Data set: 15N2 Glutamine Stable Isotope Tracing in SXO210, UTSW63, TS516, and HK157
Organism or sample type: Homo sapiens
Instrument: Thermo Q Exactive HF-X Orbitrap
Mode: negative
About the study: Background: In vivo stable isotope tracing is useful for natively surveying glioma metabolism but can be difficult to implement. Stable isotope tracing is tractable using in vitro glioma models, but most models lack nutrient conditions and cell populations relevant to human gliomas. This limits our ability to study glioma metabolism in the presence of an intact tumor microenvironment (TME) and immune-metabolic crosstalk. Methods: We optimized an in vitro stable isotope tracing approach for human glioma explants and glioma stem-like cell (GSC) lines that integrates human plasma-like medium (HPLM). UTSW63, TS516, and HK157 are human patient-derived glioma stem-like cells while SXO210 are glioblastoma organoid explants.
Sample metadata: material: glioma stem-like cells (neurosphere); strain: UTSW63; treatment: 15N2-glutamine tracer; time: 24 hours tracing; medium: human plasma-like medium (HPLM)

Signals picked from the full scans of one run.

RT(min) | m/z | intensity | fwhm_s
1.87 | 124.999 | 4.2e7 | 5
1.87 | 260.032 | 1.2e6 | 190
1.89 | 98.949 | 1.2e8 | 3
1.89 | 124.999 | 5.0e7 | 5
1.89 | 212.021 | 2.2e7 | 38
1.89 | 185.010 | 3.3e6 | 11
1.89 | 464.278 | 1.6e6 | 27
1.89 | 241.072 | 1.1e6 | 10
1.90 | 115.076 | 3.3e7 | 5
1.90 | 208.000 | 5.3e6 | 11
1.90 | 137.024 | 1.2e6 | 6
1.92 | 94.980 | 9.1e6 | 18
1.92 | 73.029 | 2.6e6 | 6
1.92 | 155.001 | 2.6e6 | 11
1.92 | 228.160 | 1.4e6 | 5
1.94 | 171.012 | 6.6e6 | 5
1.94 | 204.124 | 1.8e6 | 6
2.00 | 109.004 | 3.5e6 | 9
2.00 | 101.061 | 3.0e6 | 14
2.02 | 87.045 | 1.3e6 | 14
2.04 | 73.029 | 3.4e6 | 7
2.08 | 73.029 | 3.3e6 | 9
2.15 | 168.989 | 7.0e6 | 20
2.15 | 223.037 | 3.0e6 | 7
2.15 | 141.017 | 2.6e6 | 15
2.17 | 94.980 | 5.8e6 | 3
2.17 | 208.000 | 4.1e6 | 8
2.17 | 73.029 | 3.5e6 | 3
2.25 | 109.004 | 3.7e6 | 13
2.27 | 168.989 | 6.1e6 | 5
2.27 | 136.999 | 3.7e6 | 101
2.29 | 94.980 | 6.3e6 | 6
2.29 | 208.000 | 4.4e6 | 7
2.29 | 223.037 | 3.4e6 | 9
2.33 | 119.035 | 1.3e6 | 109
2.35 | 94.980 | 7.2e6 | 9
2.35 | 168.989 | 6.2e6 | 9
2.35 | 73.029 | 3.3e6 | 22
2.37 | 208.026 | 1.4e6 | 23
2.37 | 181.015 | 1.1e6 | 89
2.37 | 87.045 | 1.1e6 | 9
2.39 | 124.999 | 8.4e6 | 13
2.44 | 208.000 | 4.7e6 | 9
2.44 | 223.037 | 3.5e6 | 8
2.46 | 94.980 | 8.1e6 | 6
2.46 | 172.958 | 1.2e6 | 13
2.50 | 109.004 | 4.0e6 | 5
2.54 | 109.004 | 4.2e6 | 22
2.56 | 212.021 | 1.9e7 | 26
2.56 | 168.989 | 6.6e6 | 7
2.56 | 223.037 | 3.9e6 | 8
2.56 | 164.010 | 2.5e6 | 26
2.56 | 208.026 | 1.5e6 | 8
2.58 | 94.980 | 8.6e6 | 8
2.58 | 208.000 | 5.3e6 | 8
2.58 | 101.061 | 3.2e6 | 22
2.58 | 172.958 | 1.5e6 | 10
2.68 | 135.945 | 4.3e6 | 8
2.68 | 73.029 | 2.8e6 | 5
2.68 | 164.010 | 2.6e6 | 5
2.72 | 172.958 | 1.6e6 | 6
2.74 | 223.037 | 3.8e6 | 7
2.74 | 73.029 | 3.0e6 | 15
2.76 | 124.999 | 9.3e6 | 7
2.76 | 94.981 | 8.6e6 | 6
2.76 | 168.989 | 6.6e6 | 9
2.79 | 212.021 | 2.0e7 | 20
2.79 | 124.999 | 1.0e7 | 7
2.79 | 94.980 | 9.1e6 | 10
2.79 | 208.000 | 5.1e6 | 16
2.79 | 185.010 | 3.5e6 | 48
2.79 | 164.010 | 2.8e6 | 10
2.79 | 208.026 | 1.6e6 | 16
2.81 | 109.004 | 4.3e6 | 6
2.87 | 109.004 | 4.4e6 | 28
2.89 | 168.989 | 6.5e6 | 8
2.89 | 172.958 | 1.9e6 | 14
2.91 | 94.980 | 9.6e6 | 10
2.93 | 101.061 | 3.7e6 | 7
2.93 | 73.029 | 2.9e6 | 16
2.95 | 208.000 | 5.0e6 | 7
2.97 | 136.015 | 2.9e6 | 26
2.97 | 164.010 | 2.7e6 | 7
3.01 | 94.980 | 9.2e6 | 6
3.07 | 94.981 | 9.3e6 | 3
3.09 | 124.999 | 1.1e7 | 6
3.16 | 208.026 | 1.5e6 | 15
3.20 | 212.021 | 2.0e7 | 40
3.20 | 94.981 | 9.3e6 | 5
3.22 | 124.999 | 1.2e7 | 13
3.22 | 168.989 | 6.3e6 | 22
3.22 | 135.945 | 5.4e6 | 30
3.22 | 109.004 | 4.7e6 | 21
3.22 | 155.001 | 3.1e6 | 15
3.22 | 137.940 | 2.2e6 | 24
3.22 | 172.958 | 2.1e6 | 16
3.22 | 76.970 | 1.4e6 | 24
3.24 | 94.980 | 1.1e7 | 14
3.26 | 166.054 | 9.2e5 | 62
3.30 | 223.037 | 4.5e6 | 21
3.32 | 135.945 | 5.1e6 | 7
3.34 | 136.015 | 3.1e6 | 26
3.34 | 73.029 | 2.9e6 | 12
3.36 | 124.999 | 1.2e7 | 16
3.36 | 109.004 | 4.5e6 | 13
3.36 | 185.010 | 3.4e6 | 30
3.38 | 223.037 | 4.2e6 | 15
3.38 | 164.010 | 2.8e6 | 12
3.40 | 155.001 | 3.0e6 | 8
3.42 | 168.989 | 6.0e6 | 13
3.47 | 73.029 | 2.6e6 | 9
3.51 | 94.980 | 8.1e6 | 5
3.51 | 208.000 | 4.5e6 | 8
3.55 | 94.980 | 9.0e6 | 8
3.55 | 185.010 | 3.4e6 | 6
3.55 | 73.029 | 2.5e6 | 8
3.57 | 109.004 | 4.3e6 | 11
3.57 | 164.010 | 2.7e6 | 34
3.57 | 146.966 | 1.4e6 | 8
3.61 | 94.980 | 5.1e6 | 6
3.63 | 212.021 | 1.7e7 | 32
3.65 | 185.010 | 3.0e6 | 32
3.69 | 138.940 | 2.0e6 | 14
3.71 | 73.029 | 2.0e6 | 5
3.75 | 109.004 | 3.8e6 | 18
3.75 | 146.966 | 1.3e6 | 29
3.75 | 180.031 | 1.1e6 | 42
3.75 | 137.940 | 9.5e5 | 26
3.79 | 135.945 | 2.8e6 | 14
3.79 | 155.002 | 1.8e6 | 5
3.79 | 208.026 | 1.3e6 | 21
3.79 | 87.045 | 1.0e6 | 11
3.81 | 136.999 | 2.9e6 | 33
3.83 | 124.999 | 8.9e6 | 8
3.83 | 73.029 | 2.5e6 | 4
3.86 | 168.989 | 5.8e6 | 8
3.90 | 94.981 | 5.4e6 | 5
3.92 | 208.000 | 3.2e6 | 13
3.92 | 87.045 | 2.0e6 | 7
3.94 | 124.999 | 9.2e6 | 14
3.94 | 94.980 | 5.6e6 | 7
3.94 | 73.029 | 3.1e6 | 21
3.96 | 168.989 | 7.2e6 | 8
3.96 | 223.037 | 3.1e6 | 8
3.98 | 121.029 | 5.5e6 | 8
4.02 | 94.981 | 5.6e6 | 8
4.04 | 121.030 | 4.6e6 | 5
4.04 | 135.945 | 1.8e6 | 11
4.04 | 172.958 | 1.1e6 | 13
4.06 | 94.980 | 5.4e6 | 9
4.06 | 109.004 | 2.9e6 | 16
4.08 | 168.989 | 7.4e6 | 5
4.08 | 87.045 | 3.3e6 | 11
4.10 | 156.990 | 9.5e5 | 121
4.12 | 94.981 | 4.9e6 | 5
4.14 | 124.999 | 7.6e6 | 6
4.16 | 212.021 | 1.2e7 | 36
4.16 | 185.010 | 2.0e6 | 35
4.20 | 124.999 | 6.9e6 | 5
4.20 | 87.045 | 1.2e6 | 12
4.22 | 172.958 | 1.1e6 | 18
4.24 | 94.980 | 4.7e6 | 37
4.26 | 73.029 | 3.5e6 | 11
4.28 | 136.015 | 1.8e6 | 16
4.28 | 135.945 | 1.4e6 | 32
4.29 | 168.989 | 7.3e6 | 18
4.29 | 109.004 | 2.2e6 | 14
4.39 | 73.029 | 3.6e6 | 11
4.41 | 124.999 | 5.5e6 | 5
4.43 | 73.029 | 3.2e6 | 11
4.47 | 208.000 | 1.7e6 | 18
4.47 | 146.966 | 1.1e6 | 23
4.49 | 172.958 | 1.0e6 | 12
4.51 | 136.015 | 1.6e6 | 16
4.53 | 109.004 | 1.9e6 | 12
4.53 | 186.113 | 1.7e6 | 12
4.63 | 124.999 | 4.7e6 | 17
4.63 | 166.054 | 9.6e5 | 23
4.67 | 112.051 | 2.7e6 | 8
4.70 | 168.989 | 8.3e6 | 25
4.70 | 220.101 | 6.5e6 | 5
4.70 | 112.051 | 2.7e6 | 8
4.70 | 73.029 | 2.4e6 | 6
4.74 | 208.000 | 1.3e6 | 11
4.76 | 220.101 | 8.3e6 | 7
4.76 | 94.980 | 3.2e6 | 5
4.80 | 136.015 | 1.5e6 | 110
4.80 | 164.010 | 1.4e6 | 20
4.80 | 136.999 | 1.0e6 | 30
4.82 | 73.029 | 2.7e6 | 20
4.82 | 223.037 | 1.7e6 | 43
4.84 | 141.017 | 5.3e6 | 63
4.86 | 87.045 | 1.0e6 | 11
4.90 | 124.999 | 4.4e6 | 16
4.90 | 243.062 | 1.2e6 | 11
4.94 | 172.958 | 1.1e6 | 12
4.94 | 166.054 | 1.0e6 | 18
4.96 | 101.061 | 2.8e6 | 31
4.98 | 168.989 | 6.5e6 | 9
5.00 | 146.966 | 1.1e6 | 18
5.06 | 141.017 | 5.9e6 | 5
5.09 | 73.029 | 2.4e6 | 7
5.11 | 124.999 | 3.9e6 | 14
5.17 | 87.045 | 9.9e5 | 12
5.19 | 141.017 | 7.7e6 | 16
5.19 | 168.989 | 5.7e6 | 5
5.21 | 103.040 | 1.9e6 | 6
5.23 | 87.009 | 1.0e6 | 5
5.25 | 168.989 | 5.5e6 | 13
5.25 | 109.004 | 1.3e6 | 23
5.27 | 73.029 | 2.2e6 | 13
5.29 | 87.009 | 2.7e6 | 6
5.29 | 146.966 | 1.4e6 | 28
5.31 | 124.999 | 3.7e6 | 5
5.31 | 87.009 | 3.0e6 | 4
5.33 | 119.035 | 3.1e6 | 9
5.37 | 87.009 | 2.0e6 | 5
5.39 | 94.980 | 1.6e6 | 9
5.41 | 212.021 | 6.4e6 | 13
5.41 | 124.999 | 3.6e6 | 18
5.41 | 87.045 | 9.3e5 | 19
5.47 | 101.061 | 2.5e6 | 8
5.47 | 94.980 | 1.1e6 | 6
5.49 | 73.029 | 1.4e6 | 4
5.51 | 141.017 | 1.0e7 | 13
5.53 | 223.037 | 1.2e6 | 7
5.56 | 164.071 | 6.7e6 | 9
5.56 | 164.010 | 1.1e6 | 13
5.58 | 212.021 | 6.2e6 | 14
5.60 | 73.029 | 1.7e6 | 8
5.60 | 130.087 | 1.4e6 | 3
5.62 | 146.966 | 1.5e6 | 16
5.64 | 155.001 | 1.4e6 | 16
5.68 | 141.017 | 1.1e7 | 15
5.68 | 130.087 | 9.5e6 | 5
5.68 | 119.035 | 3.5e6 | 30
5.68 | 73.029 | 1.5e6 | 5
5.70 | 164.010 | 1.1e6 | 9
5.72 | 130.087 | 1.0e7 | 6
5.74 | 218.103 | 6.4e6 | 6
5.74 | 168.989 | 3.8e6 | 14
5.76 | 124.999 | 3.1e6 | 5
5.80 | 124.999 | 3.4e6 | 16
5.83 | 166.018 | 2.5e6 | 5
5.83 | 201.025 | 1.0e6 | 20
5.85 | 141.017 | 1.1e7 | 16
5.85 | 212.021 | 5.6e6 | 11
5.85 | 146.966 | 4.1e6 | 12
5.93 | 130.087 | 3.0e6 | 8
5.95 | 73.029 | 1.4e6 | 12
5.95 | 162.940 | 1.0e6 | 8
5.97 | 146.966 | 2.1e7 | 12
5.97 | 164.010 | 9.6e5 | 12
6.03 | 212.021 | 5.6e6 | 68
6.03 | 168.989 | 3.3e6 | 26
6.07 | 101.061 | 2.1e6 | 12
6.07 | 164.010 | 1.0e6 | 12
6.09 | 89.024 | 1.8e6 | 4
6.09 | 73.029 | 1.2e6 | 11
6.09 | 109.004 | 1.1e6 | 8
6.11 | 141.017 | 1.2e7 | 20
6.11 | 89.024 | 3.7e6 | 5
6.13 | 89.024 | 9.5e6 | 4
6.15 | 119.035 | 3.5e6 | 16
6.15 | 203.082 | 2.5e6 | 11
6.15 | 109.004 | 1.1e6 | 4
6.17 | 124.999 | 2.9e6 | 13
6.19 | 90.028 | 1.9e6 | 6
6.19 | 89.009 | 1.1e6 | 5
6.21 | 187.042 | 3.3e6 | 6
6.21 | 171.027 | 1.4e6 | 7
6.21 | 89.040 | 1.2e6 | 5
6.24 | 89.024 | 6.0e7 | 7
6.28 | 124.999 | 2.7e6 | 9
6.30 | 109.004 | 1.0e6 | 15
6.34 | 201.025 | 1.9e6 | 30
6.36 | 141.017 | 1.4e7 | 26
6.36 | 119.035 | 3.9e6 | 11
6.42 | 116.035 | 1.9e6 | 9
6.46 | 201.025 | 1.9e6 | 14
6.50 | 114.056 | 6.0e6 | 3
6.50 | 124.999 | 2.8e6 | 19
6.50 | 128.035 | 2.4e6 | 15
6.50 | 129.032 | 1.2e6 | 7
6.52 | 168.989 | 2.4e6 | 10
6.54 | 114.056 | 1.1e7 | 3
6.54 | 116.071 | 5.4e6 | 7
6.54 | 115.053 | 1.7e6 | 8
6.54 | 196.059 | 1.1e6 | 8
6.54 | 223.037 | 1.0e6 | 233
6.56 | 151.061 | 1.9e6 | 7
6.57 | 114.056 | 8.5e6 | 5
6.57 | 119.035 | 3.4e6 | 6
6.59 | 116.071 | 4.3e6 | 5
6.59 | 127.001 | 1.2e6 | 24
6.65 | 168.989 | 2.7e6 | 8
6.65 | 146.966 | 2.3e6 | 7
6.65 | 155.001 | 1.7e6 | 15
6.67 | 73.029 | 1.0e6 | 12
6.71 | 237.091 | 1.5e7 | 8
6.71 | 155.001 | 1.7e6 | 6
6.71 | 259.073 | 1.3e6 | 10
6.73 | 319.094 | 1.1e6 | 9
6.73 | 73.029 | 9.6e5 | 8
6.75 | 124.999 | 2.7e6 | 23
6.75 | 172.958 | 9.2e5 | 23
6.79 | 141.017 | 1.4e7 | 12
6.79 | 201.025 | 2.2e6 | 21
6.79 | 217.003 | 1.3e6 | 19
6.81 | 119.035 | 3.9e6 | 17
6.81 | 156.991 | 3.6e6 | 130
6.92 | 141.017 | 1.1e7 | 8
6.92 | 180.066 | 3.2e6 | 8
7.00 | 109.004 | 9.3e5 | 49
7.02 | 141.017 | 1.0e7 | 6
7.06 | 124.999 | 1.9e6 | 6
7.08 | 168.989 | 2.6e6 | 14
7.08 | 146.966 | 1.5e6 | 12
7.12 | 119.035 | 3.2e6 | 11
7.14 | 152.996 | 1.6e6 | 6
7.14 | 89.024 | 1.2e6 | 20
7.16 | 136.015 | 1.2e6 | 27
7.20 | 196.074 | 1.3e7 | 8
7.20 | 78.959 | 1.6e6 | 6
7.20 | 278.077 | 1.3e6 | 8
7.22 | 168.989 | 2.9e6 | 6
7.23 | 73.029 | 1.3e6 | 19
7.23 | 181.071 | 1.2e6 | 6
7.23 | 164.010 | 9.6e5 | 37
7.29 | 212.021 | 4.8e6 | 10
7.31 | 168.989 | 3.1e6 | 5
7.31 | 136.015 | 1.3e6 | 15
7.35 | 215.032 | 1.2e7 | 15
7.35 | 141.017 | 6.6e6 | 26
7.35 | 73.029 | 1.3e6 | 8
7.35 | 94.980 | 1.1e6 | 19
7.37 | 169.015 | 1.1e6 | 6
7.39 | 168.989 | 3.5e6 | 7
7.39 | 200.023 | 2.7e6 | 7
7.39 | 172.958 | 1.0e6 | 21
7.41 | 88.040 | 1.8e6 | 3
7.43 | 135.030 | 1.1e7 | 7
7.43 | 242.080 | 7.5e6 | 5
7.43 | 188.020 | 1.3e6 | 5
7.45 | 88.040 | 7.3e6 | 3
7.45 | 101.061 | 2.3e6 | 18
7.45 | 165.019 | 1.4e6 | 8
7.45 | 94.980 | 1.4e6 | 10
7.45 | 130.051 | 1.2e6 | 6
7.47 | 88.040 | 1.2e7 | 5
7.47 | 316.116 | 5.1e6 | 8
7.47 | 212.021 | 4.7e6 | 10
7.48 | 130.062 | 7.3e6 | 7
7.48 | 170.997 | 4.1e6 | 7
7.48 | 283.113 | 3.7e6 | 8
7.48 | 387.165 | 1.9e6 | 7
7.50 | 119.035 | 3.6e6 | 35
7.50 | 245.043 | 2.6e6 | 6
7.52 | 188.020 | 1.8e6 | 8
7.54 | 167.021 | 3.3e7 | 9
7.54 | 88.040 | 1.9e7 | 10
7.54 | 155.001 | 3.9e6 | 10
7.54 | 367.105 | 1.4e6 | 11
7.54 | 94.980 | 1.3e6 | 5
7.56 | 130.062 | 8.2e6 | 9
7.56 | 335.049 | 2.7e6 | 6
7.58 | 118.051 | 3.9e6 | 10
7.62 | 217.029 | 8.7e6 | 6
7.64 | 154.062 | 9.5e6 | 13
7.64 | 212.021 | 5.0e6 | 13
7.64 | 169.015 | 3.9e6 | 6
7.64 | 165.019 | 3.2e6 | 11
7.64 | 80.917 | 9.3e5 | 7
7.66 | 94.925 | 3.5e6 | 8
7.68 | 215.032 | 4.9e7 | 8
7.68 | 92.928 | 1.4e7 | 5
7.68 | 208.934 | 5.4e6 | 3
7.68 | 168.989 | 4.7e6 | 11
7.68 | 108.902 | 3.2e6 | 8
7.68 | 198.954 | 3.2e6 | 3
7.68 | 319.006 | 1.8e6 | 7
7.68 | 165.040 | 1.6e6 | 6
7.68 | 98.967 | 1.4e6 | 14
7.68 | 290.088 | 1.2e6 | 5
7.68 | 158.040 | 9.2e5 | 5
7.69 | 124.007 | 2.0e7 | 3
7.69 | 94.925 | 9.3e6 | 7
7.69 | 308.098 | 3.4e6 | 9
7.69 | 110.899 | 2.2e6 | 7
7.69 | 96.922 | 1.3e6 | 8
7.69 | 224.040 | 9.2e5 | 7
7.71 | 128.892 | 1.7e6 | 7
7.71 | 156.043 | 1.5e6 | 7
7.71 | 130.889 | 1.5e6 | 8
7.73 | 258.921 | 4.2e6 | 9
7.73 | 198.954 | 3.5e6 | 7
7.73 | 330.918 | 2.5e6 | 11
7.75 | 92.928 | 8.7e6 | 6
7.75 | 123.981 | 3.6e6 | 5
7.75 | 257.924 | 1.1e6 | 10
